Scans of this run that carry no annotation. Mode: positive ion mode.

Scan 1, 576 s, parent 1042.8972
226.951 ... 100
430.914 ... 47
362.927 ... 42
158.965 ... 38
498.903 ... 19
294.941 ... 15
566.889 ... 12
770.848 ... 10
227.957 ... 10
702.862 ... 8
634.880 ... 7
286.977 ... 6
430.963 ... 5
162.072 ... 5
974.826 ... 5
908.473 ... 5
469.936 ... 4
911.455 ... 4
182.898 ... 4
907.811 ... 4
898.390 ... 4
291.163 ... 4
159.963 ... 4
396.182 ... 4
498.512 ... 4
499.978 ... 4
90.977 ... 4
401.974 ... 4
793.999 ... 4
102.859 ... 4
263.994 ... 4
295.946 ... 4
839.888 ... 4
176.123 ... 4
431.917 ... 4
72.054 ... 3

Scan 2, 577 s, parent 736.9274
226.952 ... 100
430.915 ... 48
362.926 ... 42
566.885 ... 39
702.867 ... 28
158.965 ... 24
294.936 ... 16
498.900 ... 15
431.918 ... 12
634.881 ... 11
499.907 ... 9
227.950 ... 9
703.874 ... 8
733.564 ... 8
469.922 ... 8
474.881 ... 8
363.932 ... 8
712.152 ... 8
667.117 ... 7
731.798 ... 7
634.435 ... 6
109.864 ... 6
570.874 ... 6
702.940 ... 6
377.242 ... 6
124.932 ... 6
307.946 ... 6
435.165 ... 6
469.958 ... 6
396.068 ... 6
433.984 ... 6
700.972 ... 6
733.294 ... 6
281.252 ... 5
704.832 ... 5
463.218 ... 5

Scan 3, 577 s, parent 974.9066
226.951 ... 100
430.912 ... 77
362.926 ... 62
566.886 ... 54
702.861 ... 47
498.903 ... 46
158.965 ... 33
634.872 ... 33
770.847 ... 25
838.839 ... 21
294.940 ... 16
906.816 ... 11
431.921 ... 9
635.890 ... 8
363.926 ... 8
971.698 ... 8
703.869 ... 6
458.931 ... 6
771.843 ... 6
204.249 ... 5
303.946 ... 5
208.801 ... 5
311.007 ... 5
499.900 ... 5
500.903 ... 5
306.740 ... 5
351.200 ... 4
431.275 ... 4
900.018 ... 4
516.325 ... 4
839.003 ... 4
432.930 ... 4
226.909 ... 4
357.026 ... 4
396.305 ... 4
839.361 ... 4

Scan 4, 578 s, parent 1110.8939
226.953 ... 100
430.915 ... 74
498.899 ... 52
362.926 ... 49
838.835 ... 45
974.818 ... 40
566.890 ... 39
634.877 ... 37
906.819 ... 32
770.850 ... 30
158.964 ... 30
702.868 ... 28
294.939 ... 16
975.825 ... 13
566.971 ... 13
227.951 ... 13
771.851 ... 13
1042.780 ... 12
772.855 ... 12
432.919 ... 11
975.354 ... 11
1043.292 ... 11
363.920 ... 11
940.845 ... 11
703.854 ... 10
839.846 ... 10
228.960 ... 9
770.923 ... 9
1043.342 ... 9
827.317 ... 9
635.881 ... 8
907.829 ... 8
259.218 ... 8
482.031 ... 8
431.912 ... 8
431.955 ... 8

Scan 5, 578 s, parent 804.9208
226.953 ... 100
362.926 ... 47
430.914 ... 37
566.886 ... 28
158.963 ... 17
770.847 ... 17
294.937 ... 15
702.852 ... 15
498.897 ... 14
697.975 ... 6
159.963 ... 5
498.702 ... 5
562.329 ... 5
205.929 ... 5
364.930 ... 5
634.869 ... 5
168.907 ... 5
265.972 ... 5
146.980 ... 4
238.082 ... 4
206.972 ... 4
363.927 ... 4
266.968 ... 4
408.386 ... 4
240.117 ... 4
803.080 ... 4
287.945 ... 4
502.878 ... 4
672.150 ... 4
145.034 ... 4
435.904 ... 4
802.607 ... 4
322.380 ... 4
390.806 ... 4
233.095 ... 4
79.081 ... 4

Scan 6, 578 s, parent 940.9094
226.951 ... 100
430.916 ... 59
362.927 ... 39
566.895 ... 20
498.905 ... 19
906.824 ... 16
702.859 ... 16
294.941 ... 14
158.964 ... 13
770.855 ... 13
634.879 ... 12
838.828 ... 10
537.910 ... 9
228.957 ... 8
90.979 ... 8
265.967 ... 7
840.352 ... 6
567.883 ... 6
839.839 ... 6
723.452 ... 5
166.061 ... 5
373.035 ... 5
69.964 ... 5
586.559 ... 5
827.042 ... 5
433.239 ... 5
432.941 ... 5
473.292 ... 5
741.878 ... 5
219.253 ... 5
886.971 ... 5
365.111 ... 5
804.840 ... 5
872.852 ... 5
227.953 ... 5
431.928 ... 5

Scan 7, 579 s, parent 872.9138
226.952 ... 100
362.926 ... 57
430.915 ... 44
498.899 ... 32
702.852 ... 23
634.867 ... 19
566.889 ... 17
770.854 ... 16
265.964 ... 14
158.964 ... 13
294.948 ... 13
227.961 ... 10
838.836 ... 10
801.282 ... 8
210.797 ... 8
567.887 ... 8
869.685 ... 8
333.308 ... 8
671.567 ... 7
283.016 ... 7
380.128 ... 7
434.900 ... 7
635.880 ... 7
95.982 ... 6
216.122 ... 6
689.928 ... 6
587.536 ... 6
228.770 ... 6
214.984 ... 6
361.050 ... 6
389.239 ... 6
457.203 ... 6
627.497 ... 6
714.447 ... 6
805.380 ... 6
634.939 ... 6

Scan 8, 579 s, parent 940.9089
226.952 ... 100
430.914 ... 58
498.903 ... 29
362.923 ... 29
634.876 ... 27
702.851 ... 24
158.966 ... 23
838.843 ... 20
770.855 ... 18
566.890 ... 16
294.948 ... 16
771.867 ... 11
242.917 ... 11
222.996 ... 10
906.808 ... 10
227.955 ... 10
63.896 ... 9
287.216 ... 9
244.923 ... 9
265.975 ... 9
634.986 ... 9
873.366 ... 8
228.960 ... 8
207.765 ... 8
624.914 ... 8
200.948 ... 8
872.590 ... 8
226.843 ... 8
728.455 ... 8
253.139 ... 7
168.943 ... 7
256.949 ... 7
294.926 ... 7
533.216 ... 7
930.051 ... 7
627.870 ... 7

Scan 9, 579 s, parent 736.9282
226.951 ... 100
430.915 ... 53
362.926 ... 52
158.964 ... 41
566.886 ... 28
294.936 ... 22
498.900 ... 16
702.890 ... 15
430.965 ... 13
364.924 ... 12
265.975 ... 11
634.864 ... 11
90.981 ... 10
401.943 ... 10
174.940 ... 9
556.323 ... 9
123.923 ... 9
702.852 ... 8
313.171 ... 8
336.671 ... 8
445.749 ... 7
465.862 ... 7
600.852 ... 7
647.459 ... 7
702.866 ... 7
179.922 ... 7
227.960 ... 7
228.960 ... 7
360.427 ... 7
211.806 ... 7
501.985 ... 7
522.989 ... 7
588.009 ... 7
297.347 ... 7
319.232 ... 7
378.892 ... 7

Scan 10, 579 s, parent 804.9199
226.950 ... 100
430.914 ... 48
362.925 ... 35
158.965 ... 20
634.878 ... 20
294.944 ... 20
498.899 ... 18
770.855 ... 14
425.886 ... 12
566.893 ... 12
431.924 ... 11
363.918 ... 9
763.875 ... 9
160.967 ... 8
702.855 ... 8
770.440 ... 8
90.974 ... 7
158.998 ... 7
127.102 ... 7
617.682 ... 7
781.508 ... 7
103.878 ... 7
500.911 ... 7
469.910 ... 6
516.348 ... 6
451.363 ... 6
226.110 ... 6
772.522 ... 6
227.953 ... 6
302.983 ... 6
344.085 ... 6
605.888 ... 6
561.509 ... 6
635.872 ... 6
743.453 ... 6
770.970 ... 6

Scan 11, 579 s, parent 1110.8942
226.952 ... 100
566.886 ... 91
430.912 ... 77
634.869 ... 42
770.840 ... 36
838.837 ... 33
158.964 ... 31
498.892 ... 25
702.866 ... 23
974.806 ... 21
362.932 ... 19
475.314 ... 19
607.779 ... 19
908.820 ... 18
365.139 ... 17
431.912 ... 17
906.826 ... 17
242.927 ... 16
551.288 ... 16
499.938 ... 16
768.256 ... 13
565.091 ... 13
631.438 ... 13
940.832 ... 13
568.898 ... 12
975.290 ... 12
509.296 ... 12
733.795 ... 12
106.938 ... 12
636.872 ... 12
363.935 ... 11
553.302 ... 11
615.505 ... 11
680.397 ... 11
979.846 ... 11
446.299 ... 11

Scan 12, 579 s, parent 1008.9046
226.950 ... 100
362.927 ... 44
430.918 ... 39
906.824 ... 32
498.904 ... 27
566.893 ... 18
227.962 ... 18
797.774 ... 17
634.879 ... 15
770.869 ... 15
158.967 ... 13
976.624 ... 13
1005.723 ... 13
804.861 ... 13
692.788 ... 12
306.897 ... 12
186.131 ... 12
802.989 ... 12
974.820 ... 12
379.903 ... 12
665.177 ... 11
104.010 ... 11
932.290 ... 11
308.980 ... 11
615.475 ... 11
636.365 ... 11
827.013 ... 11
838.834 ... 11
317.104 ... 11
1004.718 ... 10
265.959 ... 10
397.870 ... 10
431.911 ... 10
481.673 ... 10
872.837 ... 10
951.342 ... 10

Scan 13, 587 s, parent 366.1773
243.102 ... 100
232.073 ... 91
138.107 ... 86
205.083 ... 80
250.007 ... 80
311.183 ... 80
297.125 ... 75
321.232 ... 75
99.081 ... 74
342.671 ... 74
72.051 ... 68
220.852 ... 68
347.199 ... 68
363.091 ... 66
249.853 ... 65
300.821 ... 65
268.821 ... 58
179.100 ... 57
231.867 ... 57
244.106 ... 57
333.007 ... 57
340.991 ... 57
357.211 ... 57
188.243 ... 55
256.893 ... 55
259.894 ... 55
64.025 ... 54
228.777 ... 54
267.857 ... 52
282.883 ... 52
231.903 ... 51
364.262 ... 51
326.385 ... 49
149.812 ... 48
281.119 ... 48
300.914 ... 43

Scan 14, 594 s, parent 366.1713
243.076 ... 100
289.892 ... 100
195.136 ... 95
212.130 ... 93
292.831 ... 93
183.065 ... 92
307.201 ... 92
193.130 ... 88
297.683 ... 83
307.821 ... 83
330.931 ... 82
261.113 ... 80
235.985 ... 78
288.124 ... 78
127.883 ... 77
127.946 ... 77
321.143 ... 77
333.406 ... 77
152.040 ... 75
242.989 ... 75
283.157 ... 75
326.848 ... 75
165.124 ... 73
186.007 ... 73
197.010 ... 73
204.852 ... 73
295.905 ... 73
184.880 ... 72
203.902 ... 72
247.016 ... 72
264.997 ... 72
330.070 ... 72
126.978 ... 70
243.101 ... 70
319.840 ... 70
363.223 ... 70

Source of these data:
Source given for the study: LapTop
Acquired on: maXis
Study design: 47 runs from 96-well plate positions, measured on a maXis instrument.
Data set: LapTop v2
MassIVE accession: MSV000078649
